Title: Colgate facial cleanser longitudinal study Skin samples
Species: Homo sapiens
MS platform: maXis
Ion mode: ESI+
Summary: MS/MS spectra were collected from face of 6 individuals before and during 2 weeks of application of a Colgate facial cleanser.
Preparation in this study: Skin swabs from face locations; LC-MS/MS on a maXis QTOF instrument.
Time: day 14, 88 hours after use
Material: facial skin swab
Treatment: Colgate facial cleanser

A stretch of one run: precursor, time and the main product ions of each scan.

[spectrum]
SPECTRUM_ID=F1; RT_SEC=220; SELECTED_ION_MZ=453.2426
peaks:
120.0826; 44
133.0860; 39
143.1164; 21
166.0852; 95
167.1029; 29
171.1121; 36
175.0903; 41
209.1347; 24
217.1376; 24
224.1108; 28
228.1056; 32
245.1326; 48
289.1393; 21
293.2110; 33
324.1501; 22
391.2395; 28
451.2655; 100
453.2426; 23

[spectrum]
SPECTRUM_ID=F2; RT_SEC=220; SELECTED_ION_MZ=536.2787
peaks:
86.0986; 25
120.0833; 22
132.1007; 39
136.0755; 28
140.0867; 31
181.0875; 25
218.1264; 22
251.1439; 21
279.0455; 22
292.0919; 24
295.1651; 100
296.1553; 26
296.1836; 22
307.1524; 25
313.1884; 26
373.1910; 36
508.2496; 30
533.3091; 23

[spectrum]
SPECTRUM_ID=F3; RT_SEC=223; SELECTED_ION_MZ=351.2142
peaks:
107.0507; 6
165.1544; 9
187.1122; 8
193.0859; 7
200.0782; 10
230.1360; 6
233.1086; 6
275.1945; 7
303.1882; 7
324.2220; 10
327.1629; 10
332.1911; 9
332.8591; 7
333.2124; 8
333.2915; 6
347.1909; 21
349.1952; 23
351.2126; 100

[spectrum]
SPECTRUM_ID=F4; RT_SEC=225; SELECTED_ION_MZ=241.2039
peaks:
123.1149; 52
140.1400; 10
206.1273; 7
209.1570; 10
219.9419; 6
234.1487; 10
241.2072; 100

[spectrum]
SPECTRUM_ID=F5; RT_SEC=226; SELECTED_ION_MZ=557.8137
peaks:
116.0709; 52
133.0880; 22
169.1327; 88
170.1364; 64
171.1540; 25
197.1293; 100
199.1388; 29
238.0858; 22
245.1387; 23
269.1986; 25
296.1934; 35
395.2669; 59
405.2054; 21
435.2388; 32
481.2629; 24
534.3141; 21
555.2993; 21
557.8095; 48

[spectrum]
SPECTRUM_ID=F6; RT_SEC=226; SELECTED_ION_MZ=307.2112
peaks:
99.0449; 38
110.0720; 53
110.0989; 38
119.0906; 52
221.1422; 62
222.2100; 41
227.1261; 31
247.1538; 47
247.1761; 60
259.1219; 29
265.1094; 41
265.2049; 39
267.1695; 49
290.2090; 100
291.1911; 78
300.0352; 53
305.1807; 58
307.2133; 39

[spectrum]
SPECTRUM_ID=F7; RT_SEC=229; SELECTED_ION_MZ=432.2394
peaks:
147.0672; 28
165.0531; 20
170.1019; 19
204.9900; 17
209.1405; 21
211.1323; 20
233.1171; 21
241.1043; 26
263.1507; 19
271.1143; 18
291.1038; 18
295.0946; 20
303.1791; 18
311.2187; 20
329.1627; 18
414.2365; 17
415.2371; 21
432.2447; 100

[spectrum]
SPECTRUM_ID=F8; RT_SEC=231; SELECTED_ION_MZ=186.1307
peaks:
107.0493; 12
145.1018; 10
158.0726; 14
163.1138; 100
164.1151; 15
165.1178; 13
167.1134; 13
169.1223; 20
177.1251; 18
181.1270; 13
186.1342; 36

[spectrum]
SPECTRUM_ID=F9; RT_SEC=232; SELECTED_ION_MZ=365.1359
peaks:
121.1024; 22
167.0667; 19
177.0889; 21
191.1194; 36
226.1115; 15
239.0822; 17
245.0131; 19
249.1271; 21
265.0449; 17
299.1374; 19
310.1320; 17
317.1858; 15
328.2397; 18
329.2012; 15
331.2280; 16
363.1695; 27
363.2097; 47
365.1330; 100

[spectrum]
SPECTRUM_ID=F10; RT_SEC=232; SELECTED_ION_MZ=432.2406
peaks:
86.0960; 11
95.0515; 6
143.1111; 5
191.0984; 5
240.1090; 16
258.1104; 16
268.1000; 6
286.1175; 6
293.2065; 8
296.2028; 8
304.1218; 16
311.2170; 6
368.2343; 7
375.2169; 6
379.2779; 8
402.3115; 5
414.2260; 20
432.2416; 100

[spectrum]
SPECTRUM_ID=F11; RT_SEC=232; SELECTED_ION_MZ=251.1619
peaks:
113.0814; 3
168.0448; 12
207.9778; 7
233.1518; 13
251.1610; 100

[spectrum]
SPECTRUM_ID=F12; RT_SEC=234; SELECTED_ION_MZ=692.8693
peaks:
120.0804; 27
199.1091; 13
217.1331; 8
219.1532; 8
227.1033; 33
245.1323; 23
267.1489; 84
268.1544; 16
295.1436; 100
296.1478; 10
326.1696; 12
351.2007; 16
394.2080; 42
437.2620; 8
465.2497; 33
473.2377; 8
676.3639; 18
692.8679; 18

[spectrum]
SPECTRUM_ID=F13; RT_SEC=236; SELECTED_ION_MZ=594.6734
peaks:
132.0991; 59
133.0857; 29
133.1082; 54
136.0706; 48
181.0959; 57
191.0704; 42
201.1248; 22
258.1080; 25
275.1091; 31
292.1292; 67
315.0921; 25
326.1739; 24
342.2364; 100
353.2254; 28
365.1286; 43
367.2346; 34
410.2544; 26
514.2793; 22

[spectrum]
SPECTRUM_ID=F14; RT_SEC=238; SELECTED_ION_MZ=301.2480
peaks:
110.0709; 10
120.0835; 12
137.0587; 22
168.0083; 12
186.0097; 12
194.9760; 5
201.1335; 6
211.1331; 17
217.1111; 13
227.1657; 8
245.0508; 7
263.2189; 11
265.1427; 9
281.8905; 11
283.1582; 9
286.0467; 100
299.3299; 17
301.2523; 16

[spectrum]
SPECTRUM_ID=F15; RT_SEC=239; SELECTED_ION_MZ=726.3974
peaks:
136.0773; 19
197.1264; 46
199.1059; 20
227.1021; 100
228.1062; 22
249.1266; 67
290.1815; 18
296.1917; 61
326.1696; 42
327.1751; 17
342.1775; 40
359.2168; 21
395.2653; 84
455.2628; 56
475.2219; 96
476.2221; 19
583.3249; 54
584.3215; 22

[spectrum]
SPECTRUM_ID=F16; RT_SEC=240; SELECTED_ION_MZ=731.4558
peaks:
86.1001; 21
169.1329; 100
170.1356; 19
183.1472; 28
197.1282; 54
198.1289; 19
211.1404; 10
227.1745; 10
231.1682; 33
245.1276; 14
310.2093; 11
324.2278; 14
337.2448; 10
340.2403; 13
367.2263; 12
407.2411; 12
516.7208; 11
731.4553; 19

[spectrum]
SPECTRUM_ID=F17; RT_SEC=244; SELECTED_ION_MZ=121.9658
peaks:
81.9365; 8
103.9640; 4
109.0306; 15
121.9665; 100

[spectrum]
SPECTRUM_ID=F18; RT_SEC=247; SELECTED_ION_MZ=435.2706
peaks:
139.1112; 7
161.0637; 6
189.1166; 9
232.0116; 7
261.1109; 6
277.1609; 6
317.1780; 8
320.1530; 8
326.1548; 6
329.1678; 7
335.1852; 10
343.2080; 6
353.2057; 10
367.1531; 7
370.2067; 6
399.2692; 10
433.1865; 10
435.2705; 100

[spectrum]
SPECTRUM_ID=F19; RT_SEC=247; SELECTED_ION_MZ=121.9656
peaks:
103.9524; 13
121.9650; 100

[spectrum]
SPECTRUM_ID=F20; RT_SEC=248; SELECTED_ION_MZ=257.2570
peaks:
79.0555; 10
89.0566; 18
123.1169; 10
130.1537; 7
165.1462; 13
212.2020; 39
213.2027; 19
239.0981; 12
257.2551; 100

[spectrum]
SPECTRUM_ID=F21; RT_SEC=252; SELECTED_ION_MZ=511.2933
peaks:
120.0869; 49
132.0976; 25
133.0857; 28
148.0636; 24
178.0834; 30
219.1515; 57
233.0754; 23
261.1365; 23
265.1573; 100
268.1604; 28
280.0957; 32
306.0675; 24
346.2216; 53
432.8696; 25
447.9787; 24
492.3467; 32
509.2324; 30
509.3054; 31

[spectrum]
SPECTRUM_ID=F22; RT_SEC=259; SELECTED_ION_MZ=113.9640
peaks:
103.5071; 37
113.9632; 100

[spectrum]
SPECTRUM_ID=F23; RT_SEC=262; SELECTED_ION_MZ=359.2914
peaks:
163.0660; 12
171.1115; 9
227.0659; 15
230.0780; 15
238.2085; 15
241.1648; 9
243.2097; 10
253.1377; 26
254.0802; 9
256.2239; 100
257.2274; 13
282.2422; 13
298.1777; 13
299.9755; 14
307.0442; 13
320.1518; 8
327.1182; 14
359.2877; 61

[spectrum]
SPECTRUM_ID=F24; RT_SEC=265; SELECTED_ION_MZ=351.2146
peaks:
101.0611; 14
111.0732; 15
151.1155; 20
193.9314; 12
195.0959; 15
215.1377; 17
219.0862; 17
249.0796; 7
269.1441; 15
270.2114; 17
310.2458; 5
315.1929; 18
327.1686; 13
333.1926; 11
345.7295; 4
349.1471; 11
349.2026; 29
351.2125; 100

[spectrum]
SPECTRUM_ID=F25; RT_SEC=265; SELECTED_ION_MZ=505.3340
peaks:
155.0965; 15
175.0752; 10
177.1101; 10
187.1392; 15
189.1065; 18
203.1053; 13
285.1855; 13
297.1730; 7
319.1765; 10
373.2402; 11
395.1064; 9
419.2247; 8
432.2207; 9
441.1682; 8
481.2518; 9
489.2952; 9
503.3364; 14
505.3285; 100

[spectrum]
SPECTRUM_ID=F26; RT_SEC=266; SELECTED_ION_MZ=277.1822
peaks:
95.0857; 67
97.0980; 66
105.0714; 59
139.1074; 46
165.0895; 46
199.0305; 39
219.1624; 42
233.1298; 80
259.1689; 100

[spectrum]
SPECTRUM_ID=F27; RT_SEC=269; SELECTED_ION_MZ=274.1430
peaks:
79.0436; 3
107.0702; 17
135.0408; 9
136.0485; 11
155.1042; 6
161.0597; 6
199.0311; 12
203.0761; 13
218.1073; 9
219.1491; 16
227.1705; 5
254.8643; 7
257.2448; 10
274.1436; 100

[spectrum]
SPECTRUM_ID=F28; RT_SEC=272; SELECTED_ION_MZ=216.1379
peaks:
132.0534; 11
169.0781; 11
200.1994; 14
216.1365; 100

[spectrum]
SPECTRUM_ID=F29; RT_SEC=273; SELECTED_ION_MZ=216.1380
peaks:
127.0736; 10
140.1005; 13
179.1409; 13
199.1743; 11
207.0074; 17
216.1374; 100

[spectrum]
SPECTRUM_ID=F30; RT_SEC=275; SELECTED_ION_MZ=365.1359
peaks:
110.1070; 20
135.0813; 18
167.0697; 15
169.0481; 22
185.1322; 13
205.1204; 18
253.1003; 10
261.1404; 13
283.1731; 13
284.1371; 13
307.1102; 14
307.1758; 12
319.1527; 12
329.2426; 13
333.1757; 12
343.1776; 12
363.2131; 25
365.1309; 100

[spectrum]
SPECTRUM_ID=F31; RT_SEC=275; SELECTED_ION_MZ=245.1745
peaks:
123.1212; 14
127.1103; 15
135.1169; 8
163.1445; 6
173.1162; 9
175.1116; 5
210.1527; 9
226.1825; 6
227.0941; 11
245.1780; 100

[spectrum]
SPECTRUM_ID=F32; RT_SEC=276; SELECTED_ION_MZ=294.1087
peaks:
107.0623; 22
112.0474; 19
141.0541; 23
153.0502; 17
180.1405; 21
183.1015; 23
202.1086; 17
203.0858; 18
207.9903; 17
211.0788; 68
239.0904; 19
252.0687; 17
270.0771; 36
275.1057; 30
284.2167; 20
292.1586; 22
292.2378; 18
294.1087; 100

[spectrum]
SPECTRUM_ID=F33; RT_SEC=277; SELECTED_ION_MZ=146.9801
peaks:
106.9571; 5
122.0101; 4
123.9651; 100
133.9592; 10
146.9810; 53

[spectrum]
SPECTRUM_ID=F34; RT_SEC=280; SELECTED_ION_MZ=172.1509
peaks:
89.9071; 26
100.0751; 28
114.0887; 27
127.9769; 33
128.1124; 100
129.1065; 11
142.1261; 34
148.9822; 28
153.1217; 16
156.1367; 41
161.1316; 18
168.1376; 21
169.1426; 21
170.1544; 76
172.1528; 92

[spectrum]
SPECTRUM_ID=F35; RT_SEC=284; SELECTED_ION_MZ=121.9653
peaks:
103.9500; 12
121.9664; 100

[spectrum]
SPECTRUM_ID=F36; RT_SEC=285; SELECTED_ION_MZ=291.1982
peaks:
125.0841; 2
193.1609; 2
245.1933; 7
249.1520; 3
273.1854; 100
274.1902; 14
275.1938; 5
291.1972; 17

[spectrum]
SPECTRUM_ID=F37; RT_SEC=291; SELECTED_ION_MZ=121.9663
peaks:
121.9660; 100
122.0097; 12
122.0632; 9

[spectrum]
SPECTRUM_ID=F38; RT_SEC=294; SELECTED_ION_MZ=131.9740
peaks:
103.9558; 46
121.9658; 100
131.9749; 56

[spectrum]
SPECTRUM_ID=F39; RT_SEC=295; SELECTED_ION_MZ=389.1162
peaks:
98.9831; 34
131.9717; 47
149.0222; 40
176.9913; 28
211.9324; 69
223.0883; 34
229.9419; 100
245.1170; 30
286.1434; 55
330.9380; 30
348.0912; 30
349.0968; 32
361.1005; 33
366.1034; 49
372.3251; 30
383.1302; 59
384.1076; 86
387.1779; 63

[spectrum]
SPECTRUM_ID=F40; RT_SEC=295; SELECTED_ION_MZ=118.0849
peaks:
118.0235; 14
118.0885; 100
118.1227; 12
118.3313; 4

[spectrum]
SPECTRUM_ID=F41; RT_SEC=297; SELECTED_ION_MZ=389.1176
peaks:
115.9608; 24
154.9750; 24
167.0369; 44
185.0051; 32
211.9270; 29
229.9411; 100
245.1087; 25
268.1161; 28
284.2573; 78
285.2728; 29
286.1493; 44
327.1398; 41
347.1162; 29
366.1104; 64
367.1194; 43
384.1125; 27
385.1151; 38
387.1670; 37

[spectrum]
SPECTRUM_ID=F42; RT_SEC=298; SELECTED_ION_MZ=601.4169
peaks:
201.0531; 14
202.0535; 3
280.2619; 6
286.1406; 100
287.1445; 17
298.2726; 2
316.2816; 18
317.2849; 3

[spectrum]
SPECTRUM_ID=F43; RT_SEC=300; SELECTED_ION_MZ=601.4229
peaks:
135.0478; 4
175.1315; 3
197.1889; 4
201.0512; 20
280.2620; 6
286.1428; 100
287.1418; 18
288.1374; 3
315.1837; 2
316.2824; 18
317.1749; 2
583.3516; 2

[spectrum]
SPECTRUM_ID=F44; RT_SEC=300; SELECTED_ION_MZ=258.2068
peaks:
103.0728; 15
132.0991; 100
197.0437; 10
200.2431; 21
212.2089; 16
213.2094; 4
240.1851; 11
253.9565; 17
258.2085; 41

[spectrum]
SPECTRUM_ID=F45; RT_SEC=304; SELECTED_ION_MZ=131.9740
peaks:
121.9661; 100

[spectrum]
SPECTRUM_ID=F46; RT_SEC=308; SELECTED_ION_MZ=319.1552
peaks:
83.0837; 5
97.1013; 11
111.1159; 5
125.0550; 5
139.1520; 11
149.1440; 6
181.0647; 6
183.1776; 6
193.0857; 6
197.2181; 4
207.0759; 8
207.1050; 8
239.1948; 100
240.2011; 11
246.1095; 7
278.1788; 7
317.1770; 7
317.2882; 5

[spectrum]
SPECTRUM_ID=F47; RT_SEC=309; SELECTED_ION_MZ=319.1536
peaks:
85.0985; 4
90.0617; 6
97.0992; 19
111.1188; 12
121.0674; 4
125.1246; 4
150.0631; 4
179.0677; 7
193.0885; 8
197.0845; 5
199.1429; 6
207.1004; 5
237.1791; 4
239.1987; 100
240.1965; 24
299.2695; 7
300.2131; 4
317.2873; 20

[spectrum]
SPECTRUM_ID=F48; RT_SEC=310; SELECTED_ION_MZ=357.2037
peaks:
95.0891; 27
129.1023; 43
185.0984; 25
187.1382; 22
189.1270; 18
229.1102; 25
246.0985; 23
259.2082; 18
297.1760; 33
298.1799; 28
325.0610; 20
333.1354; 45
339.3020; 18
351.1549; 100
351.1821; 32
352.1646; 23
352.4297; 18
357.2035; 24

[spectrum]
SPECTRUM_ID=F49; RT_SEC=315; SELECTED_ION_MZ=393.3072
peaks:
119.0844; 8
181.1277; 4
183.0436; 6
219.1387; 8
268.2524; 6
269.2704; 7
289.8990; 8
290.2437; 19
290.6861; 4
291.2422; 6
307.0189; 5
335.3008; 29
345.2428; 9
346.3115; 6
359.2675; 6
375.2536; 6
375.3065; 6
393.3039; 100

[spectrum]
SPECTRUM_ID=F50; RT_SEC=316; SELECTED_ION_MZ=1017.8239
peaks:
268.2617; 100
269.2655; 19
270.2660; 2
371.3260; 36
372.3326; 4
741.6448; 29
742.6462; 18
743.6531; 4

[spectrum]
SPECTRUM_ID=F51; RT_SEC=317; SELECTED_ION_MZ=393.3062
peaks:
126.0536; 15
130.0514; 18
149.0229; 11
179.0694; 13
189.1292; 11
201.1236; 11
219.1328; 14
228.1064; 10
229.1386; 17
236.1282; 13
261.1625; 12
265.1442; 10
268.2661; 30
272.9964; 14
324.2039; 15
333.1258; 14
335.3095; 22
393.3021; 100

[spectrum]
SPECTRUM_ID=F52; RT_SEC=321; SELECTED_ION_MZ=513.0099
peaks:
98.9817; 5
109.0074; 3
185.0156; 2
206.9803; 100
282.9889; 34
283.9930; 5
284.9827; 4
358.9964; 19
359.9977; 3
360.9947; 13
372.2786; 2
435.0059; 28
436.0052; 4
437.0011; 27
438.0036; 5
438.9973; 9
511.0120; 15
513.0124; 21

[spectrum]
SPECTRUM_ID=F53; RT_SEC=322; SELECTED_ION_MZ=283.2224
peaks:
125.0968; 4
131.0701; 5
132.1041; 6
137.1254; 4
167.1020; 5
169.9208; 8
219.2100; 5
226.1117; 9
240.1008; 5
240.2310; 6
247.2493; 17
251.0778; 3
265.1357; 7
266.2149; 6
268.2592; 3
283.2254; 100

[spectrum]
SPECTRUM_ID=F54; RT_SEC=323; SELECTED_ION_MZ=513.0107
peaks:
98.9841; 2
109.0077; 3
188.9706; 3
206.9806; 100
282.9875; 28
284.9822; 7
358.9963; 27
360.9925; 18
435.0012; 30
436.0092; 5
437.0039; 22
438.0153; 2
439.0037; 3
511.0107; 14
513.0095; 23

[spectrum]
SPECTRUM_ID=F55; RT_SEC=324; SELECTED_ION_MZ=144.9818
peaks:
103.9556; 12
109.0681; 3
121.9664; 86
123.9640; 3
131.9584; 11
132.9683; 2
144.9812; 100

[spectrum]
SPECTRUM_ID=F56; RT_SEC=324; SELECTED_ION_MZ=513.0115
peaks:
98.9840; 5
109.0057; 3
188.9696; 3
206.9805; 100
207.9828; 4
282.9876; 28
284.9849; 5
358.9968; 24
359.9987; 3
360.9930; 12
435.0015; 26
436.0083; 4
436.9975; 18
438.0053; 3
438.9987; 4
511.0105; 12
513.0115; 17

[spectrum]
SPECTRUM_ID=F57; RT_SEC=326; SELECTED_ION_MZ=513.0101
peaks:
109.0027; 9
149.0581; 5
188.9721; 9
206.9797; 100
282.9893; 27
283.9926; 6
284.9865; 9
285.1886; 5
358.9995; 21
360.0047; 5
360.9884; 9
363.0021; 5
399.0790; 5
424.4731; 5
435.0055; 26
437.0049; 23
511.0180; 25
513.0082; 15

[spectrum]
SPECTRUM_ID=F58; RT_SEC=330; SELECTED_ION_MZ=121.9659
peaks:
103.9562; 10
111.9610; 11
121.9666; 100

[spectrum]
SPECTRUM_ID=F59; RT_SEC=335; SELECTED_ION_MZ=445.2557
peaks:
119.0848; 17
151.0902; 21
243.2341; 17
279.2106; 13
285.0773; 12
297.0954; 11
297.1855; 12
303.2485; 14
305.2680; 100
306.2575; 16
325.2721; 17
349.3093; 13
350.2983; 14
351.1647; 20
363.1840; 12
366.3216; 19
367.1846; 28
443.3589; 12

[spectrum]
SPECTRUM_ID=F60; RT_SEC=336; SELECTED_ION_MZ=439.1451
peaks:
160.9912; 10
205.0157; 6
209.1170; 5
225.1584; 6
289.1424; 8
320.3042; 5
333.1717; 8
334.1789; 9
357.1736; 5
359.1842; 100
359.2436; 5
360.1898; 23
361.1940; 9
373.2427; 8
378.3063; 6
437.2061; 7
437.3400; 9
439.1433; 29
